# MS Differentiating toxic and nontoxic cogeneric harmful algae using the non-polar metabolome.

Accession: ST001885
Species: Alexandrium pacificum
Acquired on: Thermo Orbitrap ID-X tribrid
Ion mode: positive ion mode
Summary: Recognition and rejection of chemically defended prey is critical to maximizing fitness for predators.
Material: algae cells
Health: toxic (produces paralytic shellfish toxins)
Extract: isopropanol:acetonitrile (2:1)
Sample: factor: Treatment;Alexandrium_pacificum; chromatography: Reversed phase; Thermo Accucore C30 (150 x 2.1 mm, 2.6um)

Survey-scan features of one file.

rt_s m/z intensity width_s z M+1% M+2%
450 1404.984 4.5e6 4 1 92 47
450 898.786 3.6e6 3 1 60 17
450 764.677 3.3e6 4 1 57 17
450 873.838 3.2e6 3 1 65 19
450 1062.849 2.9e6 3 1 96 31
450 887.854 2.1e6 3 1 70 19
450 1076.864 2.1e6 3 1 91 41
450 997.725 2.0e6 3 1 76 -
450 940.796 1.4e6 3 1 63 -
450 808.739 1.2e6 3 1 75 -
450 1020.880 1.0e6 3 1 65 -
450 822.755 8.3e5 6 1 40 -
450 1106.838 8.1e5 6 1 76 -
450 848.771 7.1e5 4 - - -
450 834.755 6.1e5 4 - - -
450 1867.467 5.7e5 7 - - -
450 792.687 5.0e5 4 1 70 -
450 478.389 3.4e6 17 - - -
450 786.734 3.1e6 4 1 63 18
450 819.648 1.8e6 3 1 56 21
450 842.724 1.2e6 3 1 66 -
450 1591.175 9.7e5 4 1 106 85
450 1020.802 9.4e5 2 1 94 -
450 951.805 7.5e5 2 - - -
450 493.408 7.4e5 15 - - -
450 1393.121 7.3e5 3 1 71 -
450 1034.896 5.9e5 3 - - -
450 750.661 5.4e5 3 - - -
451 1419.138 8.8e5 4 1 91 44
451 734.587 5.9e5 4 1 43 -
451 895.758 2.7e6 4 - - -
451 894.755 2.5e6 4 - - -
451 897.695 1.8e6 4 - - -
451 922.786 1.5e6 4 1 64 -
451 908.771 4.9e5 7 - - -
452 976.833 3.1e6 4 - - -
452 1720.367 5.7e5 8 - - -
452 1797.404 5.5e5 2 - - -
453 1765.428 3.2e6 4 1 133 78
453 945.774 2.8e6 4 1 20 -
453 1791.443 1.8e6 4 1 103 108
453 1444.062 1.6e6 4 1 93 62
453 973.805 1.4e6 4 - - -
453 978.839 1.1e6 3 - - -
453 921.774 9.8e5 4 - - -
453 1770.384 8.2e5 3 1 108 -
453 974.875 6.6e5 4 1 62 -
453 937.668 6.5e5 6 1 63 53
453 890.781 4.0e6 5 1 58 15
453 1815.444 2.4e6 3 1 121 84
453 970.785 1.7e6 7 - - -
453 1715.412 1.7e6 8 1 142 -
453 934.843 1.7e6 4 1 63 -
453 895.748 1.6e6 3 - - -
453 1841.460 1.3e6 4 1 154 -
453 960.859 9.9e5 5 1 86 -
453 1821.403 8.5e5 4 - - -
453 918.812 7.8e5 4 1 45 -
453 948.859 6.5e5 6 1 70 -
453 571.472 5.1e5 4 - - -
454 1044.801 2.0e6 4 1 79 39
454 980.770 1.9e6 5 1 93 -
454 886.783 1.2e6 3 1 27 -
454 1694.352 1.0e6 4 1 109 58
454 1451.402 9.7e5 3 - - -
454 1015.842 6.9e5 2 - - -
454 1689.397 3.0e6 4 1 98 75
454 848.734 2.3e6 4 1 67 37
454 1745.371 1.1e6 3 1 51 -
454 1453.401 8.1e5 3 1 58 54
454 1645.340 5.6e5 4 - - -
454 1501.216 5.5e5 4 1 127 -
455 818.724 4.3e6 3 1 44 20
455 1739.413 2.5e6 3 1 106 58
455 1470.077 1.4e6 5 1 113 58
455 1563.350 1.2e6 3 1 125 -
455 1475.200 1.1e6 4 1 91 64
455 900.797 8.3e5 3 - - -
455 1587.350 8.2e5 2 1 95 61
455 839.754 5.2e5 6 - - -
455 870.776 4.7e5 3 - - -
455 884.770 3.7e6 5 1 81 -
455 954.754 3.5e6 5 1 65 30
455 1613.366 3.2e6 3 1 92 55
455 898.750 2.9e6 3 1 53 16
455 1663.381 2.3e6 3 1 88 65
455 846.755 1.4e6 4 1 62 -
455 819.648 1.3e6 3 - - -
455 495.441 6.5e5 4 - - -
455 832.739 5.7e5 4 - - -
455 831.720 5.7e5 4 - - -
455 1642.392 4.9e5 6 - - -
455 1452.402 4.9e5 4 - - -
456 898.786 2.9e6 6 - - -
456 828.708 2.5e6 10 1 54 -
456 802.692 2.4e6 4 1 64 -
456 896.770 1.3e6 3 1 62 -
456 1619.325 1.1e6 2 1 72 -
456 882.755 1.1e6 2 - - -
456 1637.366 8.8e5 3 1 126 -
456 1669.340 6.8e5 4 1 101 87
456 868.739 3.2e6 3 1 86 30
456 726.661 2.1e6 4 1 46 -
456 752.677 1.4e6 4 1 52 -
456 479.392 1.2e6 15 - - -
456 812.734 9.1e5 4 1 81 -
456 1721.371 8.5e5 3 - - -
456 796.739 5.4e5 4 - - -
457 1407.137 3.0e6 3 1 97 49
457 1108.854 9.1e5 8 1 64 -
457 1520.093 7.8e5 5 1 97 -
457 871.737 7.0e5 8 1 63 -
457 1459.168 3.5e6 4 1 83 50
457 900.744 3.1e6 4 1 51 -
457 1666.398 1.5e6 4 1 75 -
457 866.781 1.1e6 6 1 72 34
457 458.420 4.8e5 6 - - -
458 736.718 3.5e6 4 1 53 15
458 1768.447 2.8e6 5 - - -
458 823.823 2.7e6 4 1 83 18
458 838.766 4.8e5 4 - - -
459 1052.864 3.9e6 4 1 80 -
459 920.771 3.8e6 4 1 66 31
459 1817.460 2.4e6 4 1 141 110
459 837.839 1.7e6 4 1 57 -
459 948.801 1.6e6 4 1 72 -
459 1843.474 1.5e6 4 1 132 -
459 1515.231 1.4e6 4 1 106 59
459 1020.801 1.3e6 6 - - -
459 998.817 1.1e6 4 - - -
459 1134.867 9.0e5 3 - - -
459 1772.398 7.0e5 5 1 125 -
459 934.787 6.4e5 4 1 78 -
459 830.714 6.1e5 6 - - -
459 369.352 5.0e5 4 - - -
459 1489.215 2.4e6 4 1 121 41
459 974.729 1.8e6 4 1 37 -
459 1867.475 1.7e6 3 1 127 83
459 971.791 1.6e6 4 1 62 -
459 1496.093 1.5e6 4 1 101 48
459 1893.490 1.2e6 3 1 138 -
459 1899.451 6.2e5 3 - - -
459 1015.698 5.1e5 3 - - -
460 1000.833 8.8e5 10 - - -
460 1822.411 8.3e5 9 1 122 -
460 1873.434 8.2e5 2 1 50 -
460 881.738 4.8e5 8 - - -
460 878.724 2.2e6 3 1 52 -
460 772.649 1.5e6 3 1 59 -
460 1021.805 1.3e6 4 - - -
460 963.684 5.4e5 3 1 55 -
460 436.342 4.8e5 7 - - -
461 1120.833 2.2e6 3 1 77 39
461 1742.430 1.4e6 8 - - -
461 778.692 1.3e6 5 1 61 -
461 1458.077 1.2e6 4 1 99 60
461 1525.421 6.9e5 3 1 84 106
461 812.713 6.9e5 4 1 57 -
461 821.663 4.5e6 3 1 58 16
461 1498.410 3.5e6 3 1 138 -
461 847.679 2.9e6 3 1 60 26
461 1132.854 1.8e6 8 1 56 -
461 1484.093 9.3e5 3 1 113 58
461 862.729 7.7e5 3 1 54 -
462 845.733 3.1e6 4 1 17 -
462 854.724 2.7e6 12 1 62 -
462 1433.015 1.7e6 3 1 110 54
462 788.749 1.4e6 3 1 50 -
462 1572.124 1.3e6 3 1 100 60
462 1615.382 1.2e6 2 1 115 66
462 874.750 1.1e6 4 1 59 -
462 872.771 1.0e6 3 1 72 -
462 875.854 9.4e5 3 1 58 -
462 891.785 9.2e5 4 - - -
462 1546.108 6.8e5 4 - - -
462 889.870 5.4e5 2 - - -
462 1158.870 4.8e5 8 - - -
462 1667.412 2.1e6 3 1 103 64
462 1695.434 1.2e6 2 - - -
462 1547.111 1.1e6 2 - - -
462 1038.885 9.8e5 4 1 68 -
462 1748.396 5.9e5 6 1 135 -
462 1672.368 5.7e5 3 1 95 -
462 1722.384 5.2e5 3 1 120 -
463 896.770 3.5e6 4 - - -
463 1717.428 2.5e6 4 1 134 106
463 924.801 1.8e6 6 - - -
463 1110.869 9.2e5 10 1 90 -
463 1774.414 7.9e5 3 1 111 -
463 950.729 7.8e5 8 - - -
463 297.242 5.4e5 4 - - -
464 1028.864 2.9e6 6 1 82 45
464 974.817 2.4e6 6 1 90 -
464 1743.443 2.3e6 4 1 124 90
464 665.587 1.2e6 4 1 30 -
464 798.719 1.1e6 2 1 61 -
464 960.802 1.1e6 4 - - -
464 940.797 7.6e5 3 1 72 -
464 824.735 5.7e5 4 - - -
464 804.708 1.9e6 5 1 62 28
464 752.692 1.6e6 4 1 58 -
464 825.774 1.4e6 6 - - -
464 573.488 1.2e6 4 - - -
464 959.781 1.0e6 4 1 80 -
464 682.613 9.0e5 5 - - -
464 1824.430 9.0e5 6 1 122 91
464 766.708 8.4e5 6 - - -
464 1670.423 5.2e5 4 - - -
465 1895.506 4.6e6 3 1 103 79
465 947.779 4.1e6 3 1 46 -
465 1793.459 1.7e6 4 1 97 -
465 956.771 1.3e6 8 - - -
465 1146.848 7.3e5 4 - - -
465 769.709 6.7e5 3 - - -
465 1448.172 5.8e5 8 - - -
465 856.730 5.2e5 8 - - -
465 1845.490 3.9e6 4 1 100 75
465 1078.880 3.2e6 6 1 74 41
465 1945.522 2.4e6 3 1 151 82
465 173.448 2.1e6 6 - - -
465 1641.397 2.0e6 3 1 99 62
465 1692.416 1.6e6 3 - - -
465 1875.449 1.4e6 4 - - -
465 745.632 1.1e6 5 - - -
465 949.726 1.0e6 6 - - -
465 1592.385 9.9e5 4 - - -
465 623.503 7.1e5 4 - - -
465 1850.608 5.8e5 6 - - -
465 939.684 5.7e5 7 - - -
465 982.786 4.7e5 9 - - -
466 1010.817 9.8e5 6 - - -
466 1924.462 5.6e5 2 - - -
466 824.771 2.6e6 5 - - -
466 894.812 1.3e6 4 1 47 -
466 1446.077 8.0e5 3 1 105 -
466 957.774 6.6e5 9 - - -
466 961.805 5.4e5 6 - - -
467 1024.833 2.2e6 4 1 73 -
467 880.739 2.0e6 8 1 55 43
467 896.770 1.9e6 3 - - -
467 850.786 1.5e6 7 1 50 -
467 998.808 1.4e6 5 - - -
467 672.596 1.4e6 3 1 27 -
467 1023.820 1.0e6 6 - - -
467 1874.446 9.8e5 5 - - -
467 1876.453 8.1e5 6 1 111 -
467 989.699 7.9e5 4 - - -
467 495.441 6.7e5 5 - - -
467 826.777 6.0e5 5 - - -
467 1926.469 4.7e5 4 - - -
467 1134.870 3.9e6 7 1 82 40
467 836.771 2.4e6 6 1 50 -
467 999.741 1.8e6 5 1 70 -
467 742.683 1.8e6 2 - - -
467 173.449 1.4e6 3 - - -
467 1693.425 1.4e6 9 1 87 61
467 986.817 1.0e6 3 1 89 -
467 850.750 7.4e5 3 - - -
467 1012.833 6.8e5 3 - - -
467 1435.157 6.5e5 3 - - -
467 931.758 4.8e5 3 - - -
468 900.765 5.6e5 2 - - -
468 1011.821 5.4e5 3 - - -
468 1748.400 4.8e5 2 1 111 104
469 926.817 4.2e6 4 1 69 38
469 1572.429 2.9e6 4 1 146 -
469 848.770 9.7e5 3 1 52 -
469 904.739 6.8e5 2 - - -
469 771.648 6.1e5 6 - - -
469 1440.443 5.4e5 3 1 95 -
469 1599.439 5.1e5 3 1 127 -
469 797.663 3.1e6 4 1 43 16
469 820.739 1.9e6 4 - - -
469 1498.109 1.3e6 6 1 99 63
469 1617.398 6.1e5 3 1 135 -
469 1645.420 5.8e5 3 - - -
469 1699.387 5.5e5 3 - - -
470 847.679 3.2e6 4 1 70 15
470 871.758 8.6e5 4 - - -
470 492.405 1.6e6 8 1 45 -
470 1090.880 5.5e5 4 1 97 -
470 1026.760 5.3e5 2 - - -
471 928.775 4.1e6 3 1 77 -
471 1160.885 2.5e6 10 1 90 25
471 988.869 1.1e6 4 1 91 -
471 1046.817 1.0e6 5 1 90 -
471 1141.841 7.8e5 4 1 85 35
471 931.786 4.7e5 3 - - -
471 1148.864 4.5e6 4 1 93 43
471 478.389 4.3e6 7 - - -
471 990.849 3.4e6 4 1 63 24
471 1136.885 3.3e6 8 1 87 39
471 932.770 2.5e6 3 1 53 15
471 925.726 1.8e6 3 1 70 24
471 857.743 1.6e6 11 - - -
471 975.857 1.5e6 3 1 25 -
471 974.854 1.5e6 4 - - -
471 866.781 9.2e5 4 - - -
471 948.801 9.2e5 2 1 80 -
471 909.731 8.8e5 3 1 76 -
471 1461.184 7.7e5 6 1 124 -
471 916.776 6.1e5 3 1 66 -
471 1487.200 5.5e5 5 1 108 -
471 998.854 4.9e5 4 1 83 -
472 906.755 3.7e6 7 1 61 18
472 1004.864 2.3e6 3 1 64 -
472 975.741 2.0e6 3 1 77 22
472 1054.880 1.9e6 3 1 75 34
472 892.797 1.9e6 7 1 69 -
472 830.724 1.7e6 4 - - -
472 962.875 8.2e5 5 - - -
472 999.821 6.0e5 2 - - -
472 1067.883 4.8e5 3 - - -
472 1040.864 2.7e6 4 1 85 31
472 880.718 1.9e6 4 1 65 27
472 1072.833 1.2e6 5 1 96 -
473 849.695 3.0e6 6 1 80 -
473 876.765 2.8e6 4 1 84 21
473 1848.511 7.6e5 7 - - -
473 1822.494 7.1e5 4 - - -
473 886.786 6.1e5 4 - - -
473 900.801 1.2e6 4 1 69 -
473 1624.369 1.0e6 3 1 101 42
473 1650.383 8.6e5 4 1 90 70
473 1676.394 6.7e5 6 - - -
474 847.749 4.3e6 4 1 26 -
474 874.786 2.1e6 4 1 62 -
474 173.449 1.4e6 8 - - -
474 936.801 7.6e5 5 1 60 -
474 545.457 7.4e5 4 - - -
474 860.771 6.4e5 4 - - -
475 1772.479 3.9e6 7 - - -
475 922.786 3.2e6 3 1 84 -
475 856.739 2.7e6 10 - - -
475 1700.399 1.5e6 4 1 122 76
475 523.472 1.4e6 5 1 46 -
475 573.488 1.2e6 4 - - -
475 1643.414 1.0e6 3 1 120 -
475 549.488 1.0e6 3 - - -
475 859.750 8.7e5 5 1 62 -
475 910.786 7.6e5 4 - - -
475 1060.854 5.2e5 12 1 60 -
475 950.817 2.0e6 4 1 61 -
475 1674.384 1.9e6 3 1 79 -
475 173.448 1.6e6 6 - - -
475 1693.429 1.0e6 3 1 150 -
475 953.799 1.0e6 4 - - -
475 851.701 8.0e5 6 - - -
475 840.765 8.0e5 3 1 49 -
475 801.697 7.1e5 4 - - -
476 926.781 3.3e6 5 1 80 31
476 1725.403 1.2e6 5 1 84 83
476 1486.109 1.2e6 5 1 141 87
476 1750.416 1.2e6 5 1 136 81
476 915.684 5.7e5 5 1 63 -
476 1476.203 3.1e6 3 1 34 15
476 1771.475 3.1e6 7 - - -
476 754.692 2.7e6 3 1 53 -
476 1025.873 1.5e6 5 - - -
476 1112.885 1.4e6 7 1 70 -
476 1501.216 1.3e6 4 1 94 37
476 898.778 1.2e6 3 - - -
476 831.727 1.1e6 3 - - -
476 1066.880 9.4e5 9 - - -
476 1756.485 8.2e5 3 - - -
476 909.766 5.8e5 4 - - -
476 889.668 5.5e5 6 - - -
476 890.672 5.3e5 5 - - -
477 1647.444 4.1e6 6 1 141 -
477 780.708 2.4e6 4 1 72 -
477 1600.177 2.1e6 4 - - -
477 1475.200 1.8e6 4 - - -
477 1749.478 1.5e6 4 - - -
477 1574.161 1.1e6 4 1 87 55
477 536.438 7.8e5 7 - - -
477 1782.499 6.3e5 3 1 82 -
477 1776.430 6.0e5 8 - - -
477 790.765 2.4e6 4 1 55 11
477 906.782 1.9e6 4 - - -
477 1797.491 1.4e6 5 1 136 86
477 766.650 1.1e6 3 1 58 -
477 1807.508 6.6e5 4 1 91 -
478 1174.880 3.3e6 4 1 90 41
478 764.749 3.2e6 5 1 50 -
478 1024.869 1.4e6 4 - - -
478 974.817 6.3e5 3 - - -
478 1873.522 4.8e5 4 - - -
478 983.826 4.7e5 3 - - -
478 1773.485 2.6e6 10 1 112 76
478 1000.869 1.6e6 3 1 66 -
478 877.869 1.4e6 4 1 76 -
478 852.858 1.3e6 4 - - -
478 891.886 1.0e6 3 1 67 -
478 865.870 9.8e5 4 - - -
478 866.873 9.2e5 4 - - -
478 1777.435 9.1e5 8 1 101 88
478 1014.885 7.9e5 4 1 82 -
478 959.746 5.7e5 3 1 65 -
479 1016.864 3.1e6 3 1 70 31
479 1823.506 2.8e6 3 1 115 61
